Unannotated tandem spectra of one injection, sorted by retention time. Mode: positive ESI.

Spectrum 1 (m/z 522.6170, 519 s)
97.099 89
131.069 84
134.087 82
146.094 82
175.081 88
193.118 80
199.147 89
207.049 98
239.113 91
353.313 84
432.339 80
445.346 89
453.379 84
455.288 82
464.520 100
489.426 84
495.021 84
520.391 82

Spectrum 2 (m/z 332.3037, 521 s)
110.103 69
121.101 58
123.138 54
124.119 67
137.094 63
145.098 58
155.112 100
173.012 64
173.085 67
193.082 45
194.087 55
197.127 49
228.114 67
257.211 48
273.143 51
280.151 63
285.056 51
317.136 49

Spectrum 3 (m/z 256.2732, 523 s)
91.056 46
97.095 30
98.095 31
109.103 33
112.109 75
116.099 38
124.114 32
133.108 63
134.106 30
138.081 28
139.075 27
141.023 31
147.083 31
154.164 27
196.212 27
210.125 33
238.255 100
239.253 28

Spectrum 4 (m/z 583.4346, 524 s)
97.109 43
99.049 40
131.085 72
135.083 47
145.101 100
159.118 50
169.100 50
183.121 52
197.134 43
199.147 70
221.156 56
249.168 40
267.121 40
269.125 40
293.198 41
325.187 52
352.245 47
543.220 50

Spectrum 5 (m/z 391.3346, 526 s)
95.084 47
107.085 50
123.078 77
123.092 48
137.136 49
152.102 48
161.129 49
167.130 48
168.179 48
175.152 66
179.140 100
198.973 53
251.138 64
267.094 57
303.150 49
335.261 68
389.253 86
389.288 50

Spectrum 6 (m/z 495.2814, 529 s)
136.054 71
139.112 71
154.124 72
161.017 71
186.110 100
195.109 79
221.919 72
239.117 87
239.160 71
293.124 71
294.171 80
301.211 93
317.218 82
343.259 71
378.340 79
429.333 79
477.485 74
493.310 77

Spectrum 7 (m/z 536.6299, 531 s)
111.131 48
135.050 52
143.105 49
172.123 50
183.065 50
207.103 51
282.311 51
284.287 56
334.239 49
343.214 48
347.289 82
391.333 50
393.269 50
413.231 53
417.328 49
476.295 50
495.257 100
533.359 68

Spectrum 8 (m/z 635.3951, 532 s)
95.086 48
109.098 63
195.173 39
209.080 38
223.095 37
226.950 100
246.150 39
251.089 67
269.102 74
291.147 39
325.166 63
381.215 39
436.474 43
469.786 47
575.323 50
575.353 46
632.406 73
633.419 76

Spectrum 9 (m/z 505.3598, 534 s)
137.075 76
147.117 73
195.159 66
221.134 69
263.128 73
291.253 75
301.211 66
321.201 63
333.276 66
335.274 68
348.188 73
393.234 69
447.269 86
485.411 63
502.354 70
502.389 100
503.332 100
503.399 84

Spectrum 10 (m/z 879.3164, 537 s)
123.047 18
278.175 17
338.880 17
351.220 19
383.174 20
457.069 20
471.100 100
471.807 18
472.094 33
472.156 20
473.098 70
474.102 29
475.109 24
540.924 17
569.345 20
577.413 20
748.960 18
749.385 20

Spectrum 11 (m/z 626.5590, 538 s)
188.114 66
216.924 72
222.925 72
226.952 86
234.150 69
235.028 68
249.186 74
288.940 100
297.193 66
309.176 85
342.171 88
344.162 66
361.268 80
369.308 71
389.257 66
427.255 94
439.385 69
448.140 80

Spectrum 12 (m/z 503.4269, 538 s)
99.027 39
107.973 38
123.079 39
145.103 37
146.926 48
175.039 48
189.132 39
197.124 39
203.093 51
278.169 38
301.176 38
332.760 43
333.247 41
414.280 39
441.390 39
485.393 100
487.403 50
501.381 99

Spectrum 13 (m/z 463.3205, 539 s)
95.088 40
121.062 41
123.043 42
133.101 41
141.053 68
154.095 39
156.922 38
189.156 48
219.087 39
233.128 38
266.152 43
285.214 38
347.813 40
351.176 100
375.322 72
403.275 38
444.356 41
461.367 39

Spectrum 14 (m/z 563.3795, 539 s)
123.037 37
137.131 43
179.071 66
180.071 38
237.175 38
239.083 38
391.204 38
419.935 42
423.211 41
449.258 39
451.232 55
503.321 42
520.576 50
531.246 56
559.892 42
560.437 100
561.395 69
561.456 45

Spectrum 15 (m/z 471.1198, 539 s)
109.099 25
116.053 58
117.055 29
123.078 29
127.150 26
153.049 25
167.074 27
171.062 24
172.115 100
173.117 25
176.117 25
259.127 25
261.188 26
263.193 24
328.238 30
412.339 33
413.353 26
469.255 45

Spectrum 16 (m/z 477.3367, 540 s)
153.052 61
176.120 31
254.281 31
258.285 29
273.159 32
305.175 30
337.124 31
365.191 100
366.192 45
371.074 31
415.294 41
415.341 30
417.320 30
418.240 34
465.406 32
474.395 49
475.315 50
475.376 61

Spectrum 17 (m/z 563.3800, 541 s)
165.051 38
169.089 38
181.083 41
197.076 77
226.947 100
236.134 38
253.097 39
258.141 42
270.277 53
306.186 38
451.231 46
503.335 80
503.405 59
520.583 39
560.395 91
560.487 46
561.381 69
561.446 47

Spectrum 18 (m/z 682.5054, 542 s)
124.998 7
192.113 8
193.082 7
246.892 8
277.112 7
286.213 9
304.226 100
304.264 7
305.227 22
359.174 7
384.200 15
413.261 7
553.464 7
587.465 7
679.459 7
679.507 10
680.425 10
680.465 7

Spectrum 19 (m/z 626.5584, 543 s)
123.121 53
191.071 53
193.096 54
197.189 53
216.919 64
218.140 56
233.098 56
283.114 82
283.190 100
293.182 80
355.065 85
359.020 54
371.110 57
374.783 63
406.342 54
510.547 77
612.896 65
623.427 60

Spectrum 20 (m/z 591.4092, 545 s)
153.164 31
155.067 33
192.104 34
233.149 33
263.124 40
267.989 37
299.313 31
309.123 35
356.895 35
365.230 36
400.250 42
415.658 42
479.254 100
487.418 33
563.391 34
580.000 32
589.335 43
589.464 68

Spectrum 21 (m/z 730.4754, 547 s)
137.129 51
175.076 49
183.801 51
277.108 58
277.184 73
278.106 52
305.175 55
306.184 52
331.263 58
384.204 100
473.284 63
477.320 96
617.452 57
673.544 52
686.445 56
727.498 66
727.971 52
728.471 65

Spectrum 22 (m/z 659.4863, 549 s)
123.083 33
221.122 35
293.106 34
295.185 35
317.172 51
328.291 32
438.497 56
476.302 34
486.275 34
547.339 46
577.448 42
578.456 51
599.429 35
601.443 43
603.462 47
656.598 39
657.398 33
657.472 100

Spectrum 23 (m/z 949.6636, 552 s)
203.888 15
226.953 10
260.947 10
279.232 12
297.152 11
320.242 10
345.312 12
352.904 11
413.325 11
439.498 11
477.318 100
478.322 15
479.316 16
482.526 48
495.294 13
501.384 13
560.397 12
603.460 11

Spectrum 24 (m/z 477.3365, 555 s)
133.984 27
153.053 100
171.064 55
250.067 41
305.125 34
306.129 29
362.185 30
362.215 52
363.200 30
363.227 33
365.184 52
366.195 30
474.358 67
475.293 47
475.305 31
475.322 53
475.357 45
475.414 46

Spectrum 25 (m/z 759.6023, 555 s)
123.039 11
152.085 11
184.072 33
218.922 13
230.132 13
243.088 12
342.956 14
360.321 21
391.283 100
392.280 32
393.293 15
399.339 11
417.251 17
422.297 12
431.081 15
438.500 27
489.260 11
561.306 11

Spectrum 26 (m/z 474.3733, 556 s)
117.055 18
135.052 22
249.065 19
250.099 18
277.174 18
305.128 49
306.130 22
361.193 100
362.226 55
363.241 17
365.192 21
385.227 14
415.308 12
417.254 15
417.325 13
417.359 26
431.379 17
471.336 12

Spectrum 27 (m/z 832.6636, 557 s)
123.118 6
158.961 7
165.127 5
226.953 8
338.335 6
360.325 10
418.187 7
438.502 28
439.507 18
458.868 5
482.536 6
494.567 6
495.300 100
496.306 23
497.306 12
510.565 6
829.554 6
830.574 6

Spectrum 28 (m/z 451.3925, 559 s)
111.118 30
114.088 100
125.093 24
133.025 24
197.127 23
229.999 23
262.221 23
267.115 26
307.226 23
335.222 24
385.266 25
389.151 24
391.205 28
399.327 24
405.259 28
408.286 24
431.217 29
449.281 42

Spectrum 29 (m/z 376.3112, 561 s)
109.107 90
121.101 65
122.025 63
170.089 73
203.101 81
207.100 81
207.158 100
217.160 81
219.111 71
221.119 69
252.091 68
288.233 76
291.157 66
330.288 76
357.147 69
357.813 77
358.336 66
360.192 82

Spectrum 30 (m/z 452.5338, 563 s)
97.099 73
121.106 73
123.043 65
123.120 62
138.060 66
161.128 59
172.177 68
175.144 72
177.162 68
225.111 62
228.270 100
267.084 62
267.156 65
350.244 63
391.274 69
407.209 61
423.207 59
448.970 59

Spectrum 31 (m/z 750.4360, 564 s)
120.083 8
184.076 8
194.087 8
222.113 10
226.952 11
392.270 8
410.425 8
413.267 11
415.236 8
415.348 8
709.376 100
710.383 41
711.380 42
712.377 37
713.404 8
713.655 10
747.505 11
748.538 15

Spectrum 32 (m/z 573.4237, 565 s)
177.166 39
184.071 40
235.131 65
243.945 42
248.123 48
266.146 47
267.135 55
306.173 42
360.328 50
460.268 62
512.369 65
515.425 43
515.470 39
533.212 42
541.345 41
570.487 42
571.439 100
571.465 76

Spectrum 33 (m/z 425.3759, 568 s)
85.090 77
123.037 77
144.062 77
149.137 90
170.053 98
184.891 79
191.179 87
197.133 88
199.066 71
217.203 88
219.138 92
235.129 71
245.128 100
253.192 83
254.280 90
277.174 79
282.317 77
371.185 100

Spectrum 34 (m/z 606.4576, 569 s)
123.043 47
140.956 50
153.128 50
156.115 51
179.070 54
210.142 47
276.156 53
281.263 62
322.164 68
323.185 54
331.295 50
434.297 68
494.305 65
545.472 50
603.378 70
603.446 54
603.488 53
604.433 100

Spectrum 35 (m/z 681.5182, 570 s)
164.010 25
237.080 26
303.113 25
318.133 27
371.296 25
385.766 32
426.248 26
446.848 26
483.212 26
518.491 28
540.473 100
541.479 75
542.482 32
638.446 62
639.454 39
678.407 33
678.429 35
679.448 49

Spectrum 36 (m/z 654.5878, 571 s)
94.071 19
160.106 21
256.274 20
262.258 24
277.177 23
289.296 19
297.107 19
301.135 21
401.307 30
487.312 19
500.483 47
511.304 20
518.492 100
599.430 23
641.516 23
651.243 20
651.473 29
652.549 26

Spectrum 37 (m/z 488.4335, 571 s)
120.850 66
137.136 85
167.025 69
223.106 81
230.024 73
270.311 73
275.160 69
357.215 70
385.223 66
389.336 100
399.327 67
407.880 70
414.345 72
427.321 67
429.228 66
443.450 67
445.288 75
485.391 70

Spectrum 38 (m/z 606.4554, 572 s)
234.093 22
250.205 21
255.115 20
256.181 23
275.183 22
304.157 32
320.858 21
322.163 100
323.167 30
351.203 20
377.226 21
416.280 20
434.287 21
435.280 23
448.389 24
485.323 20
604.348 24
604.500 36

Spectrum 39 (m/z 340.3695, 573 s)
95.086 100
107.098 100
114.096 83
117.120 85
121.099 85
123.112 85
125.098 81
136.121 77
143.020 94
143.086 79
175.112 98
200.204 89
203.062 79
220.129 89
235.150 87
238.123 87
294.311 83
313.193 79

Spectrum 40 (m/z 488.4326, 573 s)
97.105 93
117.088 67
135.000 66
178.096 70
182.156 68
235.086 100
242.278 66
255.169 62
277.177 66
280.214 66
284.287 62
333.167 66
373.216 77
399.299 71
455.289 73
485.400 96
486.400 97
486.552 64

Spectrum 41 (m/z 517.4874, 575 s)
139.114 36
158.962 68
195.095 29
215.061 30
233.193 29
237.104 54
241.112 32
247.029 33
250.141 86
278.129 36
319.227 32
334.308 29
429.227 29
458.405 33
514.536 68
515.325 31
515.443 100
515.541 37

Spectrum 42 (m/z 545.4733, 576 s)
122.981 27
235.126 43
280.144 33
289.106 29
292.228 26
333.279 39
360.827 26
380.099 29
457.431 35
458.450 38
487.406 40
488.296 27
507.818 30
527.401 30
527.445 32
530.312 27
542.370 33
543.439 100

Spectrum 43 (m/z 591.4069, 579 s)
121.066 51
190.055 53
211.061 71
213.079 59
235.127 79
249.110 56
267.130 56
284.325 51
367.155 81
479.264 99
480.278 100
529.379 75
531.363 91
533.377 74
588.477 89
589.329 57
589.397 61
589.448 91

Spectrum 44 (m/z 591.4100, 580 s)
250.183 80
305.148 79
377.269 71
407.198 67
431.382 68
432.898 65
479.255 95
482.194 68
482.552 77
529.461 73
531.361 100
559.455 79
588.488 74
589.275 66
589.334 68
589.367 74
589.455 80
589.498 74

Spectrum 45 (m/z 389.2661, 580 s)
147.114 42
149.016 47
201.124 48
207.138 42
225.079 48
249.146 35
263.169 39
264.150 46
277.148 36
283.164 46
290.184 37
320.224 39
321.194 36
329.180 36
373.226 36
387.172 37
387.233 100
387.289 84

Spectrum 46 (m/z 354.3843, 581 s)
97.098 35
109.099 31
109.986 32
110.093 33
137.131 31
158.148 35
165.088 32
179.107 37
206.014 37
207.066 33
233.183 32
284.295 100
284.337 33
285.107 32
285.301 41
339.346 32
352.192 35
352.252 34

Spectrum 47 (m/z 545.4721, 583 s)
135.002 39
155.970 47
158.967 38
165.056 39
193.082 37
211.095 38
211.130 37
263.092 39
274.186 39
326.023 39
411.231 36
445.372 38
457.439 43
527.309 36
527.436 57
536.163 37
543.436 100
543.507 40

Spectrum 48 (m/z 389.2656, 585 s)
119.079 67
120.039 88
121.047 71
123.041 67
136.112 69
138.027 67
166.083 78
181.059 74
184.916 69
184.985 91
185.115 100
191.068 74
209.107 74
277.141 78
287.133 76
304.226 69
335.926 86
387.296 69

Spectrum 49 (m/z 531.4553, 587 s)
153.153 20
235.132 22
261.073 22
376.068 23
417.359 35
431.381 35
433.411 22
445.365 21
461.363 21
463.300 31
471.386 32
473.229 24
517.336 22
528.552 38
529.336 21
529.438 93
529.450 100
529.549 28

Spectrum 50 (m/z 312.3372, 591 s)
106.949 77
107.964 90
109.059 92
150.135 54
180.166 83
184.888 69
197.085 92
199.105 62
206.981 65
215.093 79
224.098 40
245.091 60
254.182 71
266.285 40
282.137 69
294.311 54
295.179 100
296.312 71

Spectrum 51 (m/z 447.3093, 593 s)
107.966 57
137.055 57
137.097 65
157.124 55
237.109 56
257.231 64
259.032 69
305.142 61
319.202 70
331.188 66
351.290 60
371.271 58
386.228 57
387.256 100
445.215 79
445.283 91
445.334 68
445.370 78

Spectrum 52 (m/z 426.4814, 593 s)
109.099 63
119.087 73
121.060 59
123.046 67
158.958 53
170.197 59
172.171 67
173.988 63
193.080 55
206.996 63
230.244 83
254.282 100
258.286 61
356.183 57
364.202 69
386.233 55
408.458 91
409.461 56

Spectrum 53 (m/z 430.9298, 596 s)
105.082 18
107.937 15
125.843 16
138.133 14
144.993 13
158.964 100
169.156 14
226.951 78
226.982 24
227.015 13
292.218 15
301.214 15
315.133 17
338.221 15
361.202 14
428.346 17
429.264 21
429.331 45

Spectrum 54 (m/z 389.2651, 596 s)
123.041 100
125.094 39
152.100 40
154.087 40
180.067 43
209.099 38
221.116 46
225.124 40
251.126 44
255.115 38
271.060 45
272.098 38
288.227 50
319.188 39
341.197 48
371.223 50
380.111 43
387.239 57

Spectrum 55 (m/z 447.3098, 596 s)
137.131 54
158.964 94
175.954 54
188.978 61
194.121 61
203.106 54
229.131 61
235.130 57
303.228 54
321.168 54
329.215 68
426.441 65
427.757 60
445.184 76
445.239 100
445.324 79
445.363 74
445.463 77

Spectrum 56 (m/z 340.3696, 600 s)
102.090 90
109.103 38
116.107 100
125.096 40
130.123 52
135.006 37
152.837 42
163.148 39
185.116 39
200.199 36
209.113 38
212.195 38
224.085 35
257.061 37
266.106 47
270.286 36
279.142 39
338.353 53

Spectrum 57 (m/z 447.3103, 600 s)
105.853 38
123.118 69
156.042 38
158.960 42
174.936 37
191.140 38
206.162 36
226.951 41
279.162 36
291.728 44
331.197 39
387.190 36
388.327 36
389.238 36
401.701 40
445.242 67
445.275 100
445.358 87

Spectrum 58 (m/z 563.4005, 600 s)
104.109 64
116.892 24
158.962 47
162.135 25
166.097 23
187.075 25
226.950 100
282.318 36
292.122 24
457.270 25
520.573 47
548.570 47
560.468 33
560.497 43
560.545 33
561.341 45
561.420 31
561.453 44

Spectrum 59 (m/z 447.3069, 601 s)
107.970 53
221.152 63
243.060 53
264.165 80
277.181 59
291.120 50
317.172 75
319.218 52
347.223 52
363.286 50
387.276 64
389.293 54
390.263 58
429.249 72
430.297 52
432.322 57
445.278 98
445.365 100

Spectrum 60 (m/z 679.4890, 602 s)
95.088 59
113.131 61
175.152 66
186.132 64
212.135 77
226.946 71
252.133 60
305.144 64
326.160 61
335.185 88
457.296 62
466.536 72
508.549 59
567.390 92
676.412 60
676.442 62
677.431 100
677.455 70

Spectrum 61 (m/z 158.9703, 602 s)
91.054 46
98.962 30
117.053 42
121.084 37
146.085 100

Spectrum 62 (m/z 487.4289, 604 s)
107.954 48
205.083 40
226.949 89
237.110 49
245.090 41
248.128 43
315.161 41
333.171 50
333.218 54
455.255 46
456.258 50
469.084 46
469.256 41
484.529 82
485.255 49
485.313 44
485.387 100
485.511 41

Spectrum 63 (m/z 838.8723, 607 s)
157.104 28
158.965 43
226.950 58
262.103 27
280.125 27
294.937 27
361.265 40
362.924 60
363.209 29
397.243 25
430.914 100
480.555 44
498.904 63
502.497 43
530.460 32
547.436 27
566.885 33
671.352 27

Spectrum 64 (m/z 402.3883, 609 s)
119.082 15
123.050 14
130.028 14
132.077 39
133.088 18
135.116 14
150.091 100
271.151 13
288.191 14
297.177 16
301.208 14
305.173 13
308.314 20
331.216 15
331.257 14
332.217 15
333.310 21
383.188 14

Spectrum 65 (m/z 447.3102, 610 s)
123.076 36
128.954 32
144.093 33
158.962 33
161.126 31
281.101 32
289.289 32
332.383 37
335.227 32
345.190 34
359.310 32
375.245 32
385.259 41
445.239 68
445.267 61
445.327 100
445.361 81
445.780 36

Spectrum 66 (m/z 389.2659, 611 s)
98.104 57
123.039 59
127.000 50
135.039 49
139.075 54
151.112 50
177.141 80
178.988 49
181.083 54
200.188 53
203.110 69
203.135 57
237.013 73
249.076 54
273.156 51
331.188 51
333.162 61
387.234 100

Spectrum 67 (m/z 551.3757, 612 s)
186.121 51
216.930 51
255.064 52
311.153 49
313.179 65
335.146 54
355.314 51
418.374 54
489.401 49
492.549 79
513.471 50
548.358 51
548.590 48
549.314 99
549.355 100
549.390 96
549.574 48
549.826 48

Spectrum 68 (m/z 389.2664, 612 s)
121.099 59
122.093 49
123.041 51
123.118 65
125.127 50
189.166 64
214.119 54
219.090 47
305.126 53
307.153 55
318.211 47
329.168 50
331.188 50
347.256 46
352.748 49
387.194 58
387.236 100
387.337 50

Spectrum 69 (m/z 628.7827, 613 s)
166.090 35
226.951 39
243.053 29
244.178 35
283.314 34
295.123 29
317.193 30
352.920 29
355.184 30
409.775 30
448.270 29
483.338 33
527.442 29
561.423 31
567.471 30
625.497 51
625.619 29
626.509 100

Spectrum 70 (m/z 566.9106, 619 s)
109.103 11
119.085 13
135.005 10
158.965 58
179.182 12
226.951 100
227.955 15
282.311 11
347.332 10
412.272 10
449.306 12
481.567 11
507.511 10
520.581 15
563.375 24
564.365 15
564.375 13
565.329 13

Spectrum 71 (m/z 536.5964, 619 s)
147.066 23
149.048 48
167.054 29
223.066 18
224.061 19
275.148 17
281.052 100
282.046 45
282.318 23
283.047 20
284.299 28
299.060 65
300.064 24
344.975 35
346.982 18
415.034 26
520.586 25
534.347 28

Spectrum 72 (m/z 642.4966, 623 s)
177.094 23
181.053 28
209.087 36
226.957 22
235.070 23
253.080 78
254.084 22
263.133 22
297.219 37
309.145 19
535.346 25
551.433 21
574.501 100
576.497 22
587.446 20
639.425 28
640.423 21
640.578 22

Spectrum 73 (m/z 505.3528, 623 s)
121.064 11
165.099 14
167.195 9
184.110 10
235.147 9
256.270 9
265.182 12
293.250 9
307.161 12
333.142 9
445.291 10
448.527 12
503.313 12
503.348 19
503.389 33
503.421 13
503.480 11
505.348 100

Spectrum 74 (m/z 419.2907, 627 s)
121.085 54
127.034 62
165.089 61
188.962 66
193.089 100
251.130 61
279.157 68
283.196 56
292.158 57
293.137 84
319.221 58
325.142 58
330.204 59
333.227 59
377.232 56
401.305 89
403.309 56
417.255 100

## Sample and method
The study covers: Acropora, Porites
Acquired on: maXis
Method: maXis qTOF positive mode
Material: coral or algae tissue disc
Transect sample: B
Extract: 70% methanol
Setting: Vostok island
Project: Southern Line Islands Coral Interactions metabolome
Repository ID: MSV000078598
